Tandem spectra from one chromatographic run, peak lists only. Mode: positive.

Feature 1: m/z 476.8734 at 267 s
88.1116:25%, 365.1890:100%

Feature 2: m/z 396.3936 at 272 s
59.0631:100%, 88.1123:3%, 338.3234:4%, 338.3501:2%, 351.3434:5%

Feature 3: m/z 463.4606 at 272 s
58.0688:1%, 123.1190:3%, 179.0005:1%, 307.3055:1%, 324.3225:4%, 390.3716:13%, 428.2536:27%, 445.3697:3%, 445.3838:2%, 446.2433:1%, 446.2736:1%, 446.4217:1%, 446.4418:3%, 463.4626:100%

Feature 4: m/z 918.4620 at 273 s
223.9723:2%, 367.1877:1%, 503.1853:37%, 590.2278:1%, 695.5078:1%, 733.4591:3%, 831.4227:16%, 918.4615:100%

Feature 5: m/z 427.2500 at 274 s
88.1149:7%, 164.9830:13%, 178.9925:3%, 179.0057:9%, 180.9769:4%, 192.9876:4%, 195.0012:10%, 247.0640:23%, 288.9302:3%, 324.3270:7%, 340.2256:3%, 409.3720:18%, 410.3417:6%, 427.2496:100%

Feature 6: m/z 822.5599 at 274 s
184.0735:15%, 681.5148:7%, 735.5733:2%, 746.4640:2%, 764.5225:2%, 804.5562:63%, 822.5540:100%

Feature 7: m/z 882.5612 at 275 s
695.5033:12%, 696.5060:22%, 697.5092:100%

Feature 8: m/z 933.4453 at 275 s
382.1694:4%, 518.1645:88%, 605.1728:2%, 605.2014:9%, 613.2164:2%, 672.5215:5%, 673.5046:2%, 837.4476:4%, 846.3760:8%, 846.4155:18%, 933.4379:100%

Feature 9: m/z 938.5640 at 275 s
59.0633:2%, 184.0711:1%, 547.5004:2%, 548.4942:3%, 695.5102:20%, 730.7755:3%, 837.4272:2%, 878.4583:4%, 878.5599:2%, 880.4881:2%, 880.5095:11%, 880.5682:3%, 938.5593:100%

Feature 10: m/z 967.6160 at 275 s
695.4993:71%, 880.4476:4%, 880.5117:84%, 937.4213:11%, 967.6146:100%

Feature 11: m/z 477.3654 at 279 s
59.0628:35%, 59.0858:1%, 84.0798:1%, 85.1024:2%, 87.0555:1%, 102.1304:4%, 271.1110:1%, 433.2108:1%, 460.2727:2%, 477.3715:100%

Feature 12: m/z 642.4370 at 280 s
105.0688:9%, 239.2280:10%, 239.2395:16%, 385.2922:94%, 487.3470:11%, 505.3303:36%, 506.4690:11%, 517.4819:8%, 600.4730:12%, 601.4055:21%, 601.4332:29%, 610.4193:12%, 625.4041:100%, 642.4299:39%

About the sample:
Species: Mus musculus
Sample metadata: material: retina; enos background: +/+; genotype: db/m; health: control
Title: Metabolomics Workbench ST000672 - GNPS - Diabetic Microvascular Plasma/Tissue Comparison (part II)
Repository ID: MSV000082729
